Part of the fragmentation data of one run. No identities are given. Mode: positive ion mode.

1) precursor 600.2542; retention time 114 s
600.255:999 583.231:270 414.156:205 496.162:190 467.209:71 584.233:50 315.063:34 440.135:28 582.271:28 497.162:26 468.165:25 439.212:24 415.157:23 314.055:22 397.129:22 514.171:20 385.202:19 368.175:17 332.067:15 384.115:15 322.089:11 328.131:11

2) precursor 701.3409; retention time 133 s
656.283:999 657.286:188 414.156:101 496.161:82 397.153:54 638.274:42

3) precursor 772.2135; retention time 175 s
345.185:999 136.062:232 348.071:190 243.116:138 346.188:88 261.127:63 159.059:56

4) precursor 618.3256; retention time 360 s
315.253:999 220.037:554 316.257:104 268.058:92 188.092:62 250.048:54 534.283:52 152.071:50 286.069:41 516.272:35 122.060:27 221.041:25

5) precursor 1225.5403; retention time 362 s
590.278:999 484.204:834 358.172:600 501.231:531 447.220:447 319.161:299 329.148:280 775.346:254 272.124:184 669.274:155 483.220:139 341.146:136 128.071:125 686.299:122 573.251:112 591.282:86 430.192:81 385.173:77 466.193:77 456.209:73 312.120:66 301.137:62

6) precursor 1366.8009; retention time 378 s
456.272:999 438.262:799 315.253:692 395.220:473 155.011:170 457.275:34 438.230:25 216.063:25 439.265:21

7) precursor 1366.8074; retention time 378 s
456.272:999 438.262:780 315.253:597 395.220:399 155.010:174 457.275:46 216.063:37 439.265:33 316.257:23 395.194:22

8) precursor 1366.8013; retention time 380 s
456.272:999 438.262:759 315.253:582 395.220:468 155.010:138 457.275:29 216.063:29 439.265:27 438.231:26 456.306:21

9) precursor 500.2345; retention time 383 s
439.184:999 500.236:446 167.980:376 440.187:127 185.990:96 123.042:65 260.027:48 198.975:46 242.017:45 123.081:38 106.024:29 237.110:27 181.084:26 101.060:25 457.194:25 137.057:23

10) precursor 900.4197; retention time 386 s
335.074:999 261.037:357 173.021:214 299.258:62 336.077:44 369.264:39 109.028:29 163.060:26 127.039:21 155.010:21

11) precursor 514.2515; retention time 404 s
453.199:999 514.251:578 167.980:409 454.202:101 123.042:98 242.016:74 260.027:71 185.990:68 198.974:64 123.081:61 106.024:54 137.057:54 471.209:29 181.084:23 195.099:21 113.060:21

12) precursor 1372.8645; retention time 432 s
313.274:999 436.282:499 454.293:484 325.274:471 448.283:191 466.292:155 476.274:142 393.239:78 314.277:67 433.232:66 405.240:47 455.297:41 477.277:34 437.286:33 216.063:32 282.280:31 326.277:25 198.053:25 941.906:23

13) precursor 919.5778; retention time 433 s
313.274:999 325.274:948 436.282:230 448.282:113 454.293:111 314.277:107 393.240:101 326.277:81 466.292:66 216.063:52 155.011:52 405.240:51 294.279:47 282.278:39 251.237:34

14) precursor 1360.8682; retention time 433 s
313.274:999 436.283:538 454.293:488 393.240:124 314.277:50 282.279:49 216.063:36 455.296:33 476.276:24 437.284:20

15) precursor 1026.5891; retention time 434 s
313.274:999 436.282:147 393.240:108 314.277:81 454.293:68 282.279:44 155.010:32 216.063:24

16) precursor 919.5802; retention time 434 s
313.274:999 325.274:808 436.282:162 454.293:119 314.277:109 393.240:107 448.281:85 326.278:72 216.063:59 466.293:57 155.010:49 251.237:44 405.240:40 123.080:38 294.279:37 123.042:30 198.053:29 282.279:28 111.081:24 109.065:21 137.057:21

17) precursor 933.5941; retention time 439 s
339.289:999 313.274:946 436.284:195 340.293:122 462.299:116 393.240:86 327.289:82 454.293:81 314.277:79 480.308:77 155.010:71 123.080:54 123.041:53 198.053:51 308.294:47 265.253:46 419.256:45 282.279:40 101.060:39 181.083:33 785.613:31 195.100:30

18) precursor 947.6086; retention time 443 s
339.289:999 327.289:920 450.298:186 462.298:110 468.309:110 407.256:103 340.293:98 328.293:91 155.010:68 480.308:67 308.295:58 296.295:57 419.256:55 265.252:54 216.063:45 451.301:31 198.052:28 142.026:24 123.042:22

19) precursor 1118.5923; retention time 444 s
327.289:999 325.274:401 450.298:159 407.257:102 328.293:85 155.010:69 468.310:61 296.295:56 339.289:45 313.274:26 123.080:23 216.063:23 326.278:22 229.047:22

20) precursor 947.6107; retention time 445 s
327.289:999 339.289:986 450.298:235 462.297:141 328.292:136 407.256:99 468.308:93 340.293:84 308.295:75 480.308:72 123.080:71 296.295:67 216.063:65 419.256:57 265.252:47 155.010:43 123.042:43 198.052:37 785.368:30 137.057:28 111.080:28 752.299:26

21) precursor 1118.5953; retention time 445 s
327.289:999 325.274:362 450.298:118 468.309:88 407.256:82 328.293:79 296.294:58 155.010:48 216.063:38 339.290:32 309.013:28 326.277:22 247.058:21 530.189:21 461.267:21

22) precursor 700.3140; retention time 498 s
659.288:999 660.291:207 700.314:194 164.008:64 559.470:43 537.488:37 120.966:24

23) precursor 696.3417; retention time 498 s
581.243:999 637.306:301 525.180:296 582.246:167 554.483:134 638.309:63 555.488:52 526.184:41 393.086:22 469.118:21

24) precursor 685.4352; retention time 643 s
685.436:999 164.008:518 545.454:364 523.472:278 120.966:156 123.042:148 643.430:93 181.084:73 237.110:71 267.121:63 137.057:59 179.068:57 209.078:40 158.964:38 323.148:38 537.490:37 226.952:37 251.126:36 538.489:36 235.131:36 195.099:34 239.089:33

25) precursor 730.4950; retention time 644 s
687.458:999 589.479:549 164.008:257 688.460:245 429.238:181 730.499:173 567.496:164 120.966:164 333.277:133 240.967:124 590.484:99 588.505:85 566.522:76 589.517:71 226.952:56 568.502:51 179.982:49 607.491:44 123.042:34 137.057:32 145.998:31 195.099:30

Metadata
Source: Streptomyces sp.
Instrument: Q Exactive
Study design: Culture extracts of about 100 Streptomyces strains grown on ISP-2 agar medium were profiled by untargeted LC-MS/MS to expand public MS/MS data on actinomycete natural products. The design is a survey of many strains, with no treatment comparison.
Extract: methanol
Time: 14 days
Material: culture extract
Method: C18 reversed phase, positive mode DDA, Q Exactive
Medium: ISP-2 agar
Title: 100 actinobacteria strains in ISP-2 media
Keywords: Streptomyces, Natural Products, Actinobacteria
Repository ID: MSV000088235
